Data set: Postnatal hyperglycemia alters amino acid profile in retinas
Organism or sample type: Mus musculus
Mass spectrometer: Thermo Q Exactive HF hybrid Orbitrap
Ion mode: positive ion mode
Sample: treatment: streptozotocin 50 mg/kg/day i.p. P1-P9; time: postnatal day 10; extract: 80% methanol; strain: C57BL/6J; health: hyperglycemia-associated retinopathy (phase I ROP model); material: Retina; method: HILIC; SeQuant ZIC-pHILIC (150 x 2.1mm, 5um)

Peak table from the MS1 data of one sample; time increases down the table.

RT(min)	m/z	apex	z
7.68	400.1745	3.5e5	-
7.68	198.1963	3.4e5	-
7.68	539.1747	3.3e5	1
7.68	300.1204	1.6e5	-
7.68	94.0405	1.4e5	-
7.68	203.3182	1.3e5	-
7.68	628.3130	1.0e5	-
7.68	279.2508	9.4e4	-
7.68	212.0387	9.0e4	-
7.68	160.0617	7.6e4	-
7.68	157.0776	7.5e4	-
7.68	545.1541	7.3e4	-
7.68	213.0933	6.7e4	-
7.68	78.2671	5.3e4	-
7.70	529.1689	3.6e5	1
7.70	314.1454	3.5e5	-
7.70	204.2808	3.3e5	-
7.70	168.0898	2.9e5	-
7.70	370.2001	2.9e5	-
7.70	163.0730	1.8e5	-
7.70	261.0876	1.7e5	-
7.70	373.0613	1.6e5	-
7.70	380.1309	1.4e5	-
7.70	377.2175	1.3e5	-
7.70	268.8466	1.2e5	-
7.70	373.1633	1.1e5	-
7.70	269.3272	1.1e5	-
7.70	373.1543	8.3e4	-
7.70	282.1001	8.0e4	-
7.70	186.9362	8.0e4	-
7.70	226.1920	7.7e4	-
7.70	295.0840	7.7e4	-
7.72	321.2016	3.0e5	-
7.72	130.0863	1.5e5	-
7.72	144.0655	1.0e5	-
7.72	100.5294	6.9e4	-
7.72	461.6141	5.1e4	-
7.75	904.7703	1.1e5	-
7.77	132.1300	2.4e5	-
7.79	356.1560	1.8e5	-
